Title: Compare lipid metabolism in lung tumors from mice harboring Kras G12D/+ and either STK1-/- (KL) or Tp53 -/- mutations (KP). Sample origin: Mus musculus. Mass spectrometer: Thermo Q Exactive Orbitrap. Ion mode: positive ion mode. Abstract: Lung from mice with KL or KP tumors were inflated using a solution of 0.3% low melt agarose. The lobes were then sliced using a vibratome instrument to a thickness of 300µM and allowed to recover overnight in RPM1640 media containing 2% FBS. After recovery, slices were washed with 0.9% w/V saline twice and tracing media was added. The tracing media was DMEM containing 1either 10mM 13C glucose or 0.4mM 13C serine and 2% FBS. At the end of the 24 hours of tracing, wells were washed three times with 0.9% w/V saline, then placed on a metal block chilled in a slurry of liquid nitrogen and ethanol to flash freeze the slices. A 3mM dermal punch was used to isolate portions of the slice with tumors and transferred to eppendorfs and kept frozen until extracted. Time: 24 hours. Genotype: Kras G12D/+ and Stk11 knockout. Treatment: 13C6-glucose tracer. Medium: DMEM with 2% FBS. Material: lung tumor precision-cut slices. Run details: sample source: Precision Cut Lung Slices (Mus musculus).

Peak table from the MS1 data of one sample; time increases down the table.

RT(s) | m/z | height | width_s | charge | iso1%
447 | 466.333 | 1.2e6 | 6 | - | -
448 | 325.235 | 1.5e6 | 6 | 1 | 18
448 | 409.331 | 6.1e6 | 5 | 1 | 26
448 | 504.308 | 4.1e6 | 6 | 1 | 27
448 | 622.408 | 2.5e6 | 12 | 1 | 31
448 | 483.319 | 1.7e6 | 6 | 1 | 22
449 | 480.309 | 1.2e7 | 6 | 1 | 24
449 | 339.289 | 1.1e6 | 6 | 1 | 25
449 | 570.355 | 4.3e6 | 6 | 1 | 33
449 | 555.388 | 2.0e6 | 8 | 1 | 33
450 | 494.325 | 1.6e6 | 25 | - | -
450 | 275.258 | 1.2e6 | 5 | 1 | 19
451 | 636.423 | 1.9e6 | 12 | 1 | 41
451 | 430.332 | 2.2e6 | 5 | 1 | 32
454 | 462.298 | 4.4e6 | 6 | 1 | 27
454 | 572.371 | 3.4e6 | 6 | 1 | 35
454 | 352.321 | 2.5e6 | 6 | 1 | 27
454 | 694.465 | 3.5e6 | 6 | 1 | 38
454 | 527.386 | 1.7e6 | 5 | 1 | 24
455 | 344.262 | 4.1e6 | 15 | 1 | 19
455 | 560.311 | 2.7e6 | 12 | - | -
455 | 360.362 | 2.0e6 | 12 | 1 | 31
456 | 515.388 | 6.4e6 | 6 | 1 | 27
456 | 638.439 | 3.0e6 | 5 | 1 | 33
456 | 414.358 | 1.8e6 | 7 | 1 | 28
456 | 581.404 | 1.7e6 | 8 | - | -
457 | 399.326 | 1.4e6 | 6 | 1 | 30
457 | 417.336 | 2.5e6 | 6 | 1 | 26
458 | 379.238 | 1.3e6 | 5 | 1 | 29
460 | 513.366 | 1.5e6 | 8 | - | -
460 | 301.211 | 1.5e6 | 13 | 1 | 14
460 | 650.439 | 1.3e7 | 10 | 1 | 35
460 | 483.318 | 1.0e7 | 6 | 1 | 21
460 | 530.324 | 2.3e6 | 6 | 1 | 29
460 | 548.371 | 2.2e6 | 6 | 1 | 33
460 | 596.371 | 1.7e6 | 5 | 1 | 32
461 | 353.245 | 6.5e6 | 6 | 1 | 23
461 | 688.499 | 3.5e6 | 5 | 1 | 39
461 | 403.305 | 3.4e6 | 5 | 1 | 23
461 | 693.455 | 2.2e6 | 6 | - | -
461 | 452.373 | 1.8e6 | 6 | 1 | 28
462 | 532.337 | 1.1e7 | 5 | 1 | 28
462 | 502.291 | 7.9e6 | 6 | 1 | 23
462 | 547.347 | 6.6e6 | 14 | 1 | 22
462 | 473.340 | 2.3e6 | 6 | 1 | 25
462 | 704.447 | 8.3e6 | 7 | 1 | 36
462 | 425.287 | 7.2e6 | 5 | 1 | 21
462 | 349.305 | 2.6e6 | 5 | 1 | 20
462 | 570.354 | 1.5e6 | 5 | 1 | 35
463 | 314.268 | 1.0e7 | 6 | 1 | 18
463 | 521.332 | 8.7e6 | 6 | 1 | 21
463 | 346.295 | 4.4e6 | 6 | 1 | 21
463 | 534.296 | 2.4e6 | 7 | - | -
463 | 272.295 | 5.5e6 | 4 | 1 | 19
463 | 429.319 | 4.0e6 | 4 | 1 | 21
463 | 309.349 | 4.0e6 | 15 | 1 | 22
463 | 268.300 | 3.5e6 | 4 | 1 | 21
463 | 255.232 | 2.6e6 | 7 | - | -
463 | 367.224 | 2.6e6 | 5 | 1 | 21
463 | 284.295 | 2.3e6 | 5 | 1 | 9
463 | 343.295 | 1.7e6 | 16 | - | -
463 | 434.339 | 1.5e6 | 6 | - | -
463 | 370.234 | 1.5e6 | 5 | 1 | 21
463 | 580.397 | 1.2e6 | 6 | - | -
463 | 536.335 | 1.2e6 | 6 | - | -
463 | 261.088 | 1.2e6 | 4 | - | -
463 | 355.252 | 1.1e6 | 5 | 1 | 25
463 | 634.406 | 1.1e6 | 5 | 1 | 41
464 | 357.240 | 2.6e6 | 4 | 1 | 22
464 | 672.421 | 2.6e6 | 7 | 1 | 31
464 | 456.321 | 1.4e6 | 5 | - | -
464 | 285.221 | 1.2e6 | 5 | 1 | 27
465 | 309.240 | 1.5e6 | 4 | 1 | 18
465 | 594.353 | 1.3e7 | 4 | 1 | 28
465 | 575.381 | 6.1e6 | 5 | 1 | 27
465 | 317.247 | 4.5e6 | 6 | 1 | 25
465 | 597.363 | 3.3e6 | 4 | 1 | 35
465 | 545.361 | 1.2e6 | 7 | 1 | 31
466 | 363.310 | 9.2e6 | 4 | 1 | 21
466 | 269.248 | 5.3e6 | 5 | 1 | 18
466 | 383.347 | 2.9e6 | 4 | 1 | 23
466 | 391.312 | 2.0e6 | 4 | 1 | 19
466 | 404.276 | 1.6e6 | 3 | 1 | 12
466 | 394.272 | 1.4e6 | 4 | 1 | 31
466 | 369.331 | 1.4e6 | 4 | 1 | 20
466 | 518.301 | 4.4e6 | 6 | 1 | 27
466 | 372.290 | 1.7e6 | 4 | 1 | 25
466 | 380.337 | 1.3e6 | 5 | 1 | 19
467 | 537.369 | 9.7e6 | 6 | 1 | 26
468 | 520.317 | 2.9e6 | 6 | 1 | 29
469 | 513.366 | 2.9e6 | 6 | 1 | 24
469 | 514.381 | 1.4e6 | 6 | - | -
470 | 532.366 | 1.3e6 | 6 | - | -
471 | 556.397 | 8.8e6 | 6 | 1 | 27
471 | 578.379 | 2.4e6 | 6 | 1 | 30
471 | 530.324 | 9.1e6 | 5 | 1 | 33
471 | 327.232 | 1.8e6 | 6 | 1 | 25
471 | 559.407 | 1.2e6 | 7 | 1 | 25
473 | 440.305 | 6.1e6 | 3 | - | -
473 | 570.353 | 1.6e6 | 9 | - | -
473 | 548.371 | 1.2e7 | 6 | 1 | 29
474 | 551.381 | 3.0e6 | 5 | 1 | 32
474 | 473.340 | 1.0e7 | 6 | 1 | 26
474 | 341.247 | 3.9e6 | 6 | 1 | 26
474 | 468.308 | 3.4e6 | 6 | 1 | 21
474 | 266.284 | 1.2e6 | 5 | 1 | 21
475 | 443.323 | 4.2e6 | 6 | 1 | 20
475 | 441.307 | 3.3e6 | 6 | 1 | 14
475 | 514.350 | 2.1e6 | 6 | 1 | 26
475 | 422.303 | 1.3e6 | 6 | 1 | 27
476 | 340.284 | 2.4e6 | 5 | 1 | 19
476 | 358.294 | 3.3e6 | 6 | 1 | 21
476 | 476.254 | 1.1e6 | 8 | 1 | 25
477 | 355.284 | 4.4e6 | 6 | 1 | 20
477 | 263.237 | 4.3e6 | 6 | 1 | 19
477 | 337.274 | 2.7e6 | 6 | 1 | 21
477 | 299.258 | 1.4e6 | 6 | 1 | 21
478 | 379.284 | 8.2e6 | 5 | 1 | 24
478 | 382.294 | 6.2e6 | 5 | 1 | 19
478 | 287.237 | 2.3e6 | 5 | 1 | 19
478 | 462.295 | 3.5e6 | 7 | 1 | 25
478 | 377.266 | 3.1e6 | 5 | 1 | 24
478 | 380.276 | 2.5e6 | 4 | 1 | 18
478 | 339.251 | 1.4e6 | 4 | 1 | 18
478 | 305.248 | 1.2e6 | 6 | 1 | 28
479 | 518.322 | 1.1e7 | 5 | 1 | 25
479 | 401.266 | 4.3e6 | 4 | 1 | 23
479 | 404.276 | 2.8e6 | 4 | 1 | 19
479 | 521.332 | 1.4e6 | 5 | 1 | 21
479 | 506.325 | 1.3e6 | 5 | 1 | 27
480 | 528.343 | 3.2e6 | 4 | 1 | 32
480 | 506.361 | 6.9e6 | 5 | 1 | 27
481 | 530.359 | 4.9e6 | 4 | 1 | 28
481 | 672.422 | 1.9e6 | 6 | 1 | 34
481 | 621.555 | 1.6e6 | 3 | 1 | 38
482 | 508.377 | 1.2e7 | 7 | 1 | 30
482 | 536.371 | 1.2e6 | 8 | 1 | 26
484 | 546.353 | 1.2e7 | 6 | 1 | 28
484 | 549.363 | 1.7e6 | 6 | 1 | 24
484 | 1047.736 | 1.7e6 | 4 | 1 | 55
485 | 527.381 | 1.3e7 | 6 | 1 | 25
486 | 669.331 | 5.4e6 | 5 | 1 | 36
486 | 691.313 | 2.6e6 | 5 | 1 | 36
487 | 1295.586 | 2.4e6 | 4 | 1 | 75
487 | 972.481 | 2.0e6 | 4 | 2 | 112
487 | 675.261 | 1.9e6 | 6 | 1 | 34
487 | 1013.565 | 1.4e6 | 5 | 1 | 58
487 | 1273.604 | 1.1e6 | 4 | 1 | 68
487 | 697.362 | 5.0e6 | 5 | 1 | 33
487 | 1290.631 | 4.6e6 | 4 | 1 | 75
487 | 686.358 | 4.3e6 | 5 | 1 | 42
487 | 974.959 | 1.6e6 | 4 | 2 | 92
487 | 581.243 | 1.2e6 | 5 | 1 | 30
488 | 659.287 | 1.0e7 | 7 | 1 | 35
488 | 947.554 | 4.5e6 | 5 | 1 | 53
488 | 696.354 | 3.5e6 | 7 | - | -
490 | 945.632 | 1.3e6 | 5 | 1 | 55
490 | 678.471 | 1.2e6 | 8 | 1 | 41
491 | 963.642 | 1.8e6 | 4 | 1 | 51
491 | 504.307 | 2.7e6 | 6 | 1 | 26
491 | 622.409 | 1.7e6 | 6 | 1 | 36
494 | 507.361 | 1.5e6 | 4 | 1 | 22
496 | 550.387 | 1.8e6 | 5 | 1 | 27
498 | 549.363 | 1.0e7 | 7 | 1 | 24
498 | 583.419 | 2.1e6 | 9 | - | -
499 | 1050.745 | 1.4e7 | 4 | 1 | 48
499 | 1069.717 | 5.9e6 | 4 | 1 | 65
499 | 562.327 | 5.7e6 | 7 | 1 | 31
499 | 1072.727 | 1.9e6 | 5 | 1 | 60
499 | 541.428 | 1.5e6 | 6 | 1 | 42
499 | 539.421 | 1.4e6 | 6 | - | -
502 | 1027.671 | 1.5e6 | 5 | 1 | 68
503 | 1005.689 | 3.6e6 | 6 | 1 | 57
503 | 703.539 | 1.5e6 | 7 | 1 | 39
504 | 504.307 | 5.6e6 | 7 | 1 | 28
504 | 985.624 | 2.5e6 | 6 | 1 | 54
504 | 680.450 | 4.6e6 | 5 | 1 | 34
504 | 966.652 | 4.4e6 | 5 | 1 | 38
504 | 1444.960 | 1.4e6 | 5 | 1 | 75
505 | 518.370 | 1.3e7 | 6 | 1 | 30
506 | 523.325 | 4.4e6 | 5 | 1 | 26
506 | 669.332 | 3.0e6 | 5 | 1 | 36
507 | 686.554 | 4.2e6 | 5 | 1 | 40
507 | 683.544 | 2.4e6 | 5 | 1 | 41
507 | 689.564 | 1.9e6 | 5 | 1 | 34
509 | 550.388 | 6.9e6 | 6 | 1 | 32
514 | 543.419 | 3.0e6 | 6 | 1 | 28
514 | 600.404 | 2.9e6 | 6 | 1 | 35
515 | 678.472 | 1.5e6 | 14 | 1 | 38
525 | 530.359 | 1.5e6 | 7 | 1 | 27
525 | 830.555 | 1.9e6 | 7 | 1 | 48
526 | 508.377 | 7.7e6 | 6 | 1 | 30
527 | 809.679 | 2.1e6 | 4 | 1 | 40
527 | 538.387 | 3.5e6 | 6 | 1 | 28
527 | 806.669 | 1.9e6 | 4 | 1 | 46
528 | 508.413 | 4.3e6 | 6 | 1 | 31
528 | 565.400 | 2.2e6 | 8 | - | -
528 | 576.403 | 1.3e6 | 6 | 1 | 34
529 | 510.392 | 6.9e6 | 6 | 1 | 30
529 | 532.374 | 1.2e6 | 7 | 1 | 27
532 | 501.372 | 2.1e6 | 6 | 1 | 32
533 | 931.653 | 2.3e6 | 4 | 1 | 52
536 | 654.333 | 1.1e6 | 5 | 1 | 37
539 | 828.540 | 1.7e6 | 10 | 1 | 45
549 | 731.571 | 1.4e6 | 7 | - | -
554 | 793.628 | 2.3e6 | 5 | 1 | 52
554 | 771.646 | 2.4e6 | 4 | 1 | 45
556 | 552.403 | 2.8e6 | 6 | 1 | 31
557 | 790.560 | 5.0e6 | 17 | 1 | 47
557 | 812.543 | 1.2e6 | 34 | - | -
563 | 578.418 | 2.3e6 | 6 | 1 | 30
564 | 598.432 | 1.2e6 | 5 | 1 | 36
568 | 536.371 | 1.4e6 | 6 | 1 | 28
570 | 788.544 | 5.0e6 | 12 | 1 | 46
571 | 508.436 | 2.2e6 | 7 | 1 | 38
575 | 557.209 | 2.2e6 | 4 | 1 | 20
580 | 604.434 | 2.8e6 | 5 | 1 | 34
581 | 823.658 | 3.5e6 | 4 | 1 | 61
581 | 849.694 | 1.6e6 | 50 | 1 | 57
581 | 622.444 | 2.9e6 | 5 | 1 | 36
581 | 536.408 | 1.4e6 | 6 | 1 | 32
584 | 562.387 | 1.7e6 | 5 | 1 | 30
585 | 538.423 | 1.6e6 | 5 | 1 | 29
586 | 814.560 | 1.8e6 | 24 | - | -
586 | 763.599 | 1.4e6 | 5 | 1 | 48
586 | 751.559 | 1.3e6 | 5 | 1 | 41
586 | 761.592 | 1.2e6 | 5 | 1 | 62
586 | 775.639 | 1.2e6 | 5 | 1 | 46
587 | 748.549 | 2.8e6 | 8 | 1 | 40
589 | 606.476 | 6.4e6 | 5 | 1 | 36
589 | 803.543 | 4.5e6 | 4 | 1 | 55
596 | 689.437 | 1.3e6 | 5 | 1 | 42
598 | 746.533 | 8.3e6 | 27 | 1 | 46
601 | 606.449 | 1.8e6 | 5 | 1 | 33
601 | 818.591 | 1.3e6 | 16 | 1 | 50
602 | 620.492 | 1.4e6 | 5 | 1 | 37
602 | 860.314 | 1.4e6 | 5 | 1 | 35
604 | 759.929 | 2.0e6 | 6 | 2 | 85
604 | 711.647 | 1.6e6 | 4 | 1 | 46
605 | 1518.853 | 2.5e6 | 5 | 1 | 84
605 | 657.234 | 8.3e6 | 6 | 1 | 28
605 | 862.624 | 4.1e6 | 6 | 1 | 53
605 | 1540.834 | 1.6e6 | 6 | 1 | 81
606 | 510.452 | 6.5e6 | 6 | 1 | 34
606 | 1065.704 | 1.3e6 | 6 | 1 | 64
606 | 514.465 | 1.1e6 | 7 | 1 | 39
607 | 710.496 | 5.0e6 | 6 | 1 | 41
607 | 693.470 | 3.7e6 | 6 | 1 | 40
607 | 524.466 | 3.4e6 | 6 | 1 | 33
607 | 715.452 | 3.1e6 | 6 | 1 | 38
607 | 580.433 | 4.7e6 | 6 | 1 | 34
610 | 697.512 | 1.8e6 | 6 | 1 | 40
610 | 777.573 | 1.6e6 | 11 | 1 | 40
610 | 694.501 | 2.1e6 | 6 | 1 | 40
610 | 872.528 | 1.2e6 | 5 | - | -
611 | 793.501 | 1.6e6 | 6 | 1 | 44
611 | 538.387 | 1.5e6 | 5 | 1 | 24
611 | 815.483 | 1.2e6 | 5 | 1 | 48
611 | 775.491 | 2.9e6 | 6 | 1 | 49
611 | 810.528 | 1.8e6 | 6 | 1 | 46
611 | 757.480 | 1.3e6 | 6 | 1 | 49
612 | 1169.716 | 1.4e6 | 5 | 1 | 56
613 | 822.564 | 2.7e6 | 10 | 1 | 54
613 | 606.449 | 1.2e7 | 5 | 1 | 36
613 | 545.456 | 3.8e6 | 5 | 1 | 38
613 | 609.459 | 1.7e6 | 5 | 1 | 45
613 | 734.497 | 1.2e6 | 5 | - | -
614 | 816.575 | 2.5e6 | 5 | 1 | 41
614 | 709.480 | 1.4e6 | 5 | 1 | 41
614 | 727.491 | 1.3e6 | 5 | 1 | 53
614 | 774.564 | 3.7e6 | 17 | 1 | 50
615 | 741.467 | 3.7e6 | 8 | 1 | 43
615 | 722.533 | 1.6e6 | 5 | 1 | 39
615 | 820.548 | 4.5e6 | 6 | 1 | 53
616 | 564.402 | 2.0e6 | 5 | 1 | 34
616 | 595.472 | 3.1e6 | 5 | 1 | 37
616 | 799.568 | 1.8e6 | 6 | - | -
617 | 784.512 | 2.0e6 | 5 | 1 | 45
617 | 690.436 | 1.3e6 | 5 | 1 | 49
618 | 719.485 | 1.0e7 | 8 | 1 | 43
618 | 550.482 | 4.2e6 | 8 | 1 | 33
618 | 697.657 | 4.1e6 | 4 | 1 | 53
618 | 841.642 | 2.1e6 | 6 | 1 | 51
618 | 898.543 | 1.6e6 | 7 | 1 | 50
618 | 867.517 | 9.9e6 | 5 | 1 | 59
618 | 831.496 | 8.3e6 | 5 | 1 | 60
618 | 571.472 | 4.0e6 | 5 | 1 | 42
618 | 889.499 | 3.9e6 | 9 | 1 | 54
618 | 890.563 | 2.6e6 | 6 | 1 | 50
618 | 855.526 | 2.6e6 | 6 | 1 | 55
618 | 814.559 | 1.9e6 | 11 | - | -
618 | 742.532 | 1.3e6 | 7 | 1 | 39
618 | 837.516 | 1.2e6 | 4 | 1 | 33
619 | 760.512 | 1.6e6 | 5 | 1 | 45
619 | 528.192 | 1.2e6 | 6 | 1 | 23
620 | 873.536 | 1.3e6 | 6 | - | -
620 | 743.486 | 1.2e6 | 5 | 1 | 51
620 | 796.548 | 6.3e6 | 6 | 1 | 48
620 | 831.526 | 2.0e6 | 5 | 1 | 45
620 | 881.517 | 1.2e6 | 6 | - | -
621 | 860.544 | 7.8e6 | 6 | 1 | 54
621 | 843.517 | 5.0e6 | 6 | 1 | 54
621 | 536.467 | 4.5e6 | 6 | 1 | 37
621 | 850.541 | 1.9e6 | 6 | 1 | 45
621 | 893.324 | 1.6e6 | 6 | - | -
621 | 865.499 | 1.5e6 | 6 | 1 | 53
621 | 825.506 | 1.1e7 | 5 | 1 | 52
621 | 819.517 | 8.4e6 | 5 | 1 | 51
621 | 661.512 | 5.0e6 | 6 | 1 | 53
621 | 807.496 | 3.7e6 | 5 | 1 | 54
621 | 657.499 | 3.4e6 | 6 | - | -
621 | 665.526 | 3.2e6 | 6 | 1 | 49
621 | 660.509 | 3.0e6 | 6 | - | -
621 | 866.563 | 1.5e6 | 6 | 1 | 43
621 | 842.564 | 1.5e6 | 5 | 1 | 45
621 | 675.560 | 1.2e6 | 6 | 1 | 31
622 | 650.475 | 1.2e7 | 6 | 1 | 37
622 | 653.485 | 9.8e6 | 7 | 1 | 47
622 | 783.496 | 7.8e6 | 5 | 1 | 43
622 | 659.506 | 4.0e6 | 6 | - | -
622 | 658.502 | 2.8e6 | 7 | - | -
622 | 807.526 | 2.2e6 | 5 | 1 | 45
622 | 656.495 | 2.0e6 | 7 | - | -
622 | 669.539 | 1.8e6 | 6 | 1 | 51
622 | 673.552 | 1.8e6 | 6 | 1 | 42
622 | 836.544 | 1.1e7 | 5 | 1 | 51
623 | 841.499 | 2.6e6 | 5 | 1 | 50
623 | 590.479 | 2.0e6 | 5 | 1 | 34
623 | 772.548 | 1.3e7 | 7 | 1 | 51
623 | 585.240 | 6.5e6 | 5 | 1 | 22
623 | 753.574 | 1.8e6 | 5 | 1 | 43
623 | 750.565 | 1.4e6 | 5 | 1 | 30
623 | 804.516 | 1.1e6 | 5 | - | -
624 | 535.472 | 4.2e6 | 6 | - | -
624 | 793.501 | 3.9e6 | 6 | 1 | 45
624 | 735.496 | 3.7e6 | 5 | 1 | 28
624 | 756.517 | 2.6e6 | 6 | 1 | 48
624 | 788.544 | 2.2e6 | 6 | 1 | 48
624 | 874.786 | 1.7e6 | 14 | - | -
624 | 621.488 | 8.1e6 | 6 | 1 | 46
624 | 753.507 | 6.2e6 | 5 | 1 | 44
624 | 810.528 | 6.1e6 | 6 | 1 | 55
624 | 771.518 | 2.8e6 | 5 | 1 | 46
625 | 547.519 | 2.1e6 | 5 | 1 | 35
625 | 968.770 | 9.6e6 | 12 | - | -
625 | 540.503 | 5.3e6 | 5 | 1 | 35
626 | 930.791 | 1.2e6 | 13 | 1 | 70
626 | 729.543 | 1.2e6 | 5 | 1 | 34
626 | 767.483 | 7.2e6 | 5 | - | -
626 | 798.564 | 4.8e6 | 14 | 1 | 39
626 | 600.497 | 3.4e6 | 7 | 1 | 38
626 | 1489.996 | 2.4e6 | 4 | 1 | 87
626 | 776.580 | 2.2e6 | 9 | 1 | 36
626 | 685.480 | 1.9e6 | 5 | 1 | 40
626 | 721.501 | 1.4e6 | 6 | 1 | 41
626 | 1511.978 | 1.4e6 | 5 | 1 | 94
626 | 792.548 | 1.2e6 | 6 | 1 | 42
627 | 768.547 | 2.0e6 | 6 | 1 | 36
627 | 934.640 | 1.8e6 | 5 | 1 | 67
627 | 801.573 | 1.2e6 | 8 | 1 | 47
627 | 874.544 | 4.4e6 | 6 | 1 | 51
627 | 635.475 | 1.8e6 | 5 | 1 | 50
627 | 751.521 | 1.2e6 | 6 | 1 | 36
628 | 673.528 | 1.1e7 | 6 | 1 | 43
628 | 632.465 | 6.5e6 | 5 | 1 | 34
628 | 857.517 | 3.4e6 | 6 | 1 | 53
628 | 768.486 | 2.8e6 | 6 | - | -
628 | 851.522 | 2.8e6 | 5 | 1 | 60
628 | 692.522 | 2.0e6 | 5 | 1 | 47
628 | 924.560 | 1.9e6 | 5 | 1 | 51
628 | 650.513 | 1.7e6 | 6 | 1 | 57
628 | 925.805 | 1.6e6 | 11 | 1 | 32
629 | 927.570 | 1.7e6 | 5 | 1 | 47
629 | 907.533 | 1.3e6 | 4 | 1 | 48
629 | 871.758 | 1.2e6 | 12 | - | -
629 | 875.789 | 1.2e6 | 14 | 1 | 30
629 | 869.534 | 1.2e6 | 6 | 1 | 56
629 | 1225.742 | 1.2e6 | 8 | 1 | 68
629 | 748.549 | 1.1e7 | 7 | 1 | 42
630 | 884.543 | 5.8e6 | 5 | 1 | 48
630 | 876.560 | 2.6e6 | 7 | - | -
630 | 695.503 | 2.2e6 | 5 | 1 | 59
630 | 903.570 | 1.2e6 | 6 | 1 | 53
630 | 859.533 | 2.0e6 | 7 | - | -
630 | 1439.981 | 1.7e6 | 6 | 1 | 84
631 | 538.522 | 9.6e6 | 5 | 1 | 34
631 | 717.467 | 4.6e6 | 5 | 1 | 37
631 | 1411.947 | 1.4e6 | 4 | 1 | 86
631 | 554.576 | 1.2e6 | 6 | - | -
631 | 709.533 | 1.2e6 | 5 | - | -
632 | 536.516 | 9.6e6 | 5 | 1 | 45
632 | 534.509 | 7.4e6 | 5 | - | -
632 | 718.532 | 6.5e6 | 5 | 1 | 35
632 | 540.529 | 6.1e6 | 5 | 1 | 36
632 | 532.502 | 5.2e6 | 5 | - | -
632 | 535.512 | 5.0e6 | 5 | - | -
632 | 533.505 | 4.4e6 | 5 | - | -
632 | 548.556 | 4.4e6 | 5 | 1 | 40
632 | 701.506 | 4.2e6 | 5 | 1 | 41
632 | 550.562 | 4.2e6 | 5 | 1 | 34
